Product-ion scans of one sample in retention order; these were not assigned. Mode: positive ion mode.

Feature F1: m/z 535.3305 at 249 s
strong (>30%): 535.3279
medium (5-30%): 125.0962 137.0598 335.1825 477.2822 107.0858 419.2410 93.0703 95.0860 123.0807 81.0704 99.0446 393.2262 135.0805 227.1266 517.3198
weak (<5%): 109.0652 149.0959 95.0496 109.1017 119.0857 153.0909 165.0909 111.0807 97.0651 163.1116 133.1010 309.1666 184.0733 83.0497 121.0649 167.1069 121.1011 333.2054 83.0861 97.1016

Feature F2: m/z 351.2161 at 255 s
strong (>30%): 351.2142
medium (5-30%): 107.0858 95.0859 93.0704 99.0455 81.0704 123.0820 109.0651 125.0977 109.1015 121.1013 119.0870 111.0807 95.0505 133.1012 135.0804 145.1010 149.0962 137.0963 151.1117 163.1115 147.1168 85.0653 159.1167 105.0701 101.0602 97.0652 165.0932 153.0908 167.1089 179.1089 333.2108 99.0820 161.0983 83.0495 131.0871

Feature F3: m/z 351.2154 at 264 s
strong (>30%): 351.2201 93.0703 107.0859 95.0860 81.0704
medium (5-30%): 125.0961 123.0806 99.0445 109.1016 111.0808 133.1012 151.1116 121.1014 119.0857 109.0651 149.0960 95.0506 99.0808 135.0821 105.0702 97.0652 163.1119 165.0910 85.0653 91.0556 145.1012 193.1246 167.1066 333.2110 135.1169 131.0857 153.0908 181.1222 79.0548 137.0978 83.0505

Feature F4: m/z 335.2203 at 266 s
strong (>30%): 335.2251 107.0858 125.0962
medium (5-30%): 167.1065 151.1117 93.0703 95.0859 123.0806 121.1013 81.0705 85.0653 317.2161 109.0651 149.0961 119.0858 109.1015 133.1011 99.0444 135.0804 105.0702 147.1168 95.0496 159.1168 153.0912 145.1014 189.1299 299.2005 99.0809 207.1411 97.0654 111.0820 137.0961 121.0649 163.1116 175.1142 157.1013

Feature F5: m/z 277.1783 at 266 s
strong (>30%): 277.1821
medium (5-30%): 81.0704 107.0859 95.0860 105.0701 93.0703 125.0961 121.1013 151.1118 133.1012 91.0547 149.1326 109.0650 135.1168 109.1014 233.1332 119.0857 117.0701 99.0444 123.0806 149.0960 145.1011 99.0808 95.0497 163.1118 159.1169 149.0252 261.1890 137.0963 147.1168 111.0820 135.0805 201.1638 79.0547 193.1228 259.1702

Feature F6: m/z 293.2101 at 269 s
strong (>30%): 95.0859 107.0858 125.0962 121.1013 123.0806 93.0703 177.1636 81.0704 151.1117 99.0444 133.1011 109.1014 135.1185 275.2047 119.0857 109.0650 83.0861 277.2201 149.1323 99.0808 137.0978 147.1168 135.0822 149.0960 111.0807 95.0495 127.1118 105.0701 277.1842 97.0652
medium (5-30%): 159.1189 85.0653 145.1031 127.0754 79.0547 131.0871

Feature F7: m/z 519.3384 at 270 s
strong (>30%): 519.3358
medium (5-30%): 107.0858 125.0962 95.0859 109.1015 99.0444 135.0806 121.1015 109.0652 81.0704 93.0704 123.0804 83.0499 95.0495 149.0959 163.1118 461.2894 227.1267 153.0910 133.1009 119.0858
weak (<5%): 97.1015 501.3252 145.1009 105.0704 111.0806 137.0962 97.0652 159.1166 83.0862 151.1120 79.0549 147.1166 143.1067 161.0958 127.0753

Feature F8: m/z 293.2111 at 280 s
strong (>30%): 151.1117 95.0859 293.2152 107.0858 93.0704 81.0704 275.2048 99.0808 133.1011 109.1015 121.1013 163.1115 125.0962 119.0856 95.0495 137.0961 123.0806 105.0701 177.1273 149.0960 277.2205 165.0909 277.1841 135.1168 145.1011 99.0444 109.0650 159.1166 147.1167 195.1013 167.1065 111.0806 161.0960 83.0861 131.0856 79.0547

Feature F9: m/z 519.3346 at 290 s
strong (>30%): 519.3322
medium (5-30%): 107.0859 125.0962 95.0860 109.1015 93.0703 81.0704 133.1012 135.0804 121.1014 149.0963 109.0651 123.0807
weak (<5%): 119.0857 105.0702 83.0860 97.0653 145.1013 97.1015 99.0444 137.1324 147.1167 163.1119 167.1065 461.2901 163.0751 111.0807 135.1167 95.0496 83.0497 131.0856 137.0958 161.0957 137.0596 403.2482 99.0809

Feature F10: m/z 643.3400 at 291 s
strong (>30%): 227.1316 125.0980 189.1151 213.1155 97.1028 83.0870 107.0872
medium (5-30%): 133.1031 111.0822 93.0715 95.0871 383.2059 175.0992 455.2367 123.0823 81.0714 119.0873 121.1030 109.1029 135.0824 99.0457 153.0932 171.1042 401.2167 151.1141 139.0773 228.1350 469.2433 95.0507 149.0984 165.0935 79.0558 161.0984 109.0664 105.0716 225.1154

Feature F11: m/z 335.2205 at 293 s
strong (>30%): 335.2189
medium (5-30%): 95.0859 93.0703 107.0857 121.1013 81.0705 119.0857 125.0961 123.0805 151.1116 105.0713 149.0962 109.1014 133.1030 147.1167 99.0807 85.0653 109.0650 145.1009 99.0445 135.1166 159.1167 95.0495 111.0807 317.2158 135.0805 179.1066 209.1165 294.2108 137.0960 157.1010 97.0652 121.0653 163.1115 131.0857 161.1322

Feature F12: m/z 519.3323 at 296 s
strong (>30%): 519.3320
medium (5-30%): 125.0962 107.0858 95.0859 109.1014 81.0704 137.0598 149.0960 184.0735 93.0703 109.0650 121.1013 123.0807 135.0804 119.0857 133.1013 95.0496
weak (<5%): 97.1016 97.0652 147.1167 99.0444 105.0700 111.0806 227.1258 151.1120 104.1071 163.1117 83.0859 161.0959 153.0909 154.9928 145.1011 127.1117 177.0549 83.0497 85.0654

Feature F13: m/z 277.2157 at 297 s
strong (>30%): 95.0859 81.0704 93.0703 107.0858 121.1013 135.1168 181.1221 109.1015 133.1012 105.0701 119.0857 149.1324 147.1168 91.0547 79.0548 151.1117 149.0960 99.0809 145.1011 149.0234
medium (5-30%): 109.0650 111.0807 161.1322 83.0869 163.1120 259.2053 131.0856 95.0496 123.1169 159.1165 137.0961 173.1324 135.0804 125.0977 261.1496 123.0806

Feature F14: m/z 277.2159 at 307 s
strong (>30%): 93.0703 135.1168 107.0859 95.0860 121.1013 81.0704 79.0548 109.1015 133.1012 149.1324 119.0857 105.0702
medium (5-30%): 147.1166 151.1118 91.0547 99.0808 159.1166 161.1324 145.1010 123.0806 123.1170 243.2105 261.1526 149.0959 83.0861 109.0651 149.0233 99.0444 173.1325 141.0909 95.0495 125.0962 193.1223 203.1795 165.0568 163.1116

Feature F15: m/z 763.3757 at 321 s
strong (>30%): 421.2320
medium (5-30%): 422.2352 321.1431 146.9816 365.1353 221.0546

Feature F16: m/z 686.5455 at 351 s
strong (>30%): 89.0612 133.0878
medium (5-30%): 177.1148 85.1027 97.1028 117.0927 87.0456 83.0870 95.0871 81.0713 109.1029 107.0872 93.0714 125.0979 95.0507 299.2999 85.0775 121.1029
weak (<5%): 149.0982 134.0910 111.0821 109.0665 90.0646 686.5515 447.3559 669.5219

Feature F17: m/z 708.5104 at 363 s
strong (>30%): 495.2651 439.2026 551.3275 607.3901 496.2685 663.4523
medium (5-30%): 383.1398 608.3933 664.4558 552.3310 440.2058 327.0772 384.1432 497.2709
weak (<5%): 665.4592 609.3972 553.3342

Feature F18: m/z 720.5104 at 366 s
strong (>30%): 495.2653 607.3900 115.0756 117.0925 439.2099 663.4650 87.0454
medium (5-30%): 496.2778 383.1471 504.4131 551.3387 85.0769 119.0866 81.0710 125.0974 135.0817 97.0660 109.1024 175.1344 149.0978 93.0710 95.0865 720.5046 95.0504 149.1336 112.0880 447.3495 552.3342 147.1180 161.1338 89.0608 101.0608 121.1023 145.1024 153.0921 159.1185

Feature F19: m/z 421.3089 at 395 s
strong (>30%): 421.3094
medium (5-30%): 365.2467 180.9898 366.2513 309.1850
weak (<5%): 89.0611 310.1904 162.9797 152.9957 81.0710 109.1025

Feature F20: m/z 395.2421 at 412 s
strong (>30%): 395.2415 349.2412
medium (5-30%): 89.0611 303.2321 349.1953 195.1247 95.0862 110.0726 350.2455 109.1027
weak (<5%): 177.0075 390.2329 87.0460

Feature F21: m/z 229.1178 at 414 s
strong (>30%): 188.1081 147.0682 187.0976
medium (5-30%): 148.0887 189.1139 188.0936 147.0808 106.0404 149.0839 110.0717 161.0844 146.0730 122.0727 107.0620 206.1060 134.0731 190.1102 175.0999 163.0991 202.1104 81.0456 148.0761 149.0720
weak (<5%): 165.0100 136.0880 112.0879 173.0839

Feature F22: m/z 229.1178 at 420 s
strong (>30%): 188.1080 147.0682 187.0977
medium (5-30%): 189.1137 148.0885 188.0938 106.0405 149.0837 147.0806 110.0728 146.0732 190.1110 122.0727 163.0999 120.0572 161.0842 202.1115 134.0727 107.0616 165.0107 173.0844 148.0750 81.0460 149.0722 214.1121 124.0884 151.0993 95.0613
weak (<5%): 213.1166

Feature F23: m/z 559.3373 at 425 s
strong (>30%): 279.0269 222.9644
medium (5-30%): 280.0301 335.0901 204.9543 223.9711 128.9243 281.0286 261.0208 188.9788 149.0978 278.9991 95.0505
weak (<5%): 222.9441 183.0858 85.0772 224.9630

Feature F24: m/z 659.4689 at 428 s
strong (>30%): 659.4639
medium (5-30%): 336.2068 419.2542 337.2101
weak (<5%): 491.2830 224.0848 265.1251 420.2659

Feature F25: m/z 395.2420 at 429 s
strong (>30%): 395.2414 349.2412
medium (5-30%): 90.9781 206.1205 303.2342 350.2422 158.9658 349.1977 90.9731 85.1022 379.2713
weak (<5%): 89.0608 362.2424 331.1814 106.0916 77.9769

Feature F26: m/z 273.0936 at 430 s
strong (>30%): 273.0941
medium (5-30%): 150.1044 174.0111 110.0724 165.0108
weak (<5%): 232.0707 189.1149 112.0885 163.0995 151.0987 124.0883 230.1423 150.0936 203.1453 111.0813 97.0662 148.0876 232.1586 135.0815 256.2664 201.1658 149.0837 251.8695 95.0868 217.1618 145.1022 109.0770 123.0926 162.1035 106.0880 93.0714 122.0731 111.0928 121.0662 175.0058 122.0846

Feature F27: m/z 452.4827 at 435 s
strong (>30%): 452.4811
medium (5-30%): 413.2729 426.8015 336.8063
weak (<5%): 81.0711 89.0607 318.7946 224.0990 381.8102 226.0321

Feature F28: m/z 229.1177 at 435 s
strong (>30%): 188.1081 147.0682 187.0979 148.0886 189.1140
medium (5-30%): 188.0941 149.0840 106.0403 147.0802 110.0729 163.0997 122.0731 149.0724 130.9680 165.0106 211.1291 148.0752 161.0845 107.0617 81.0461 95.0616 173.0839 120.0566 213.1159 146.0730 202.1105 212.0957 134.0726 112.0883
weak (<5%): 93.0459 190.1104 206.1055 124.0882 186.0800 146.9990

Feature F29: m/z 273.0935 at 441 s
strong (>30%): 273.0939
medium (5-30%): 165.0107 150.1044 124.0883 174.0115 230.1434
weak (<5%): 109.0768 189.1157 176.0086 233.0790 97.0773 112.0878 110.0724 251.8690 233.1180 177.1157 151.0990 148.0877 146.9990 167.0082 232.0714 149.0844 256.2672 175.0993 136.0884 111.0810 123.0684 202.1130 122.0724 163.1006 232.1566 175.9938 86.8663 157.9706 96.9581

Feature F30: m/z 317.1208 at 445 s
strong (>30%): 317.1201
medium (5-30%): 80.9485 90.9781
weak (<5%): 149.0610 82.9459 150.0649 113.0608 202.1376 275.1259 103.0723

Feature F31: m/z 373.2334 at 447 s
strong (>30%): 327.2267 90.9771
medium (5-30%): 328.2301 373.2358 327.1932
weak (<5%): 329.2462

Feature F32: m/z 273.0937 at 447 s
strong (>30%): 273.0940
medium (5-30%): 150.1026 174.0111
weak (<5%): 165.0097 167.0089 110.0724 112.0883 233.0781 109.0775 176.0079 80.9491 97.0658 137.0832 177.1162 230.1433 189.1158 95.0867 97.0773 98.0723 148.0880 151.0994 122.0720 136.0887 163.0999 201.1671 175.1000 135.0818 121.1026 151.9420 85.0770 111.0928 95.0617 90.8829

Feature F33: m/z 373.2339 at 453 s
strong (>30%): 327.2265 90.9771
medium (5-30%): 328.2293 373.2361

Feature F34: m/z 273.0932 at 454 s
strong (>30%): 273.0939
medium (5-30%): 150.1047 174.0111 110.0728
weak (<5%): 109.0774 165.0101 112.0880 173.0836 163.0993 111.0813 95.0615 201.1659 230.1442 232.0701 97.0658 149.0836 189.1151 190.1109 148.0882 175.0992 111.0929 134.0725 167.0080 124.0879 122.0722 215.1050 233.0770 229.1240 161.0837 231.1405 188.0944 216.1247 85.9556 232.0123 108.0826 84.8725

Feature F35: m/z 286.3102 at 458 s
strong (>30%): 85.1027
medium (5-30%): 110.0727 82.9462 136.0886 122.0734 235.8991 97.1023 161.0837 137.0840 83.0868 109.0772 112.0884
weak (<5%): 167.9948 163.0992 178.1096 175.1350

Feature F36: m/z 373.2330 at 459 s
strong (>30%): 327.2267 90.9771
medium (5-30%): 328.2301

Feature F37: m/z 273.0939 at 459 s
strong (>30%): 273.0939
medium (5-30%): 150.1047 110.0725
weak (<5%): 149.0839 165.0104 201.1665 233.0775 174.0101 112.0879 163.0998 111.0815 232.0735 109.0771 134.0725 95.0611 145.1027 191.1308 97.0770 136.0874 97.0657 216.1289 149.0971 148.0872 161.0843 162.1030 80.9487 187.0993 229.1232 85.0774 95.0873 132.8323 88.0767 147.8980 142.8610 103.8475

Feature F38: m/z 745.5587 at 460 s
strong (>30%): 745.5582
medium (5-30%): 633.4341 521.3065 634.4462 409.1885
weak (<5%): 522.3202 623.1884 612.8721 428.6746 90.9782 133.0875 131.0050 111.0216 102.9973

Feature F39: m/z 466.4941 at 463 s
strong (>30%): 242.2500 90.9779 256.2651 95.0870 359.0228 80.9496 132.9013 196.0732

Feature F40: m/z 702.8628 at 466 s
strong (>30%): 226.9512 158.9639 90.9780
medium (5-30%): 362.9258 294.9438 430.9128

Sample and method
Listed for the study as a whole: Homo sapiens, environmental samples
Instrument: Orbitrap (Q-Exactive)
Preparation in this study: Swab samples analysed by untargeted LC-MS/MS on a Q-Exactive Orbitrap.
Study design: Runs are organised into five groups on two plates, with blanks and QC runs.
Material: swab
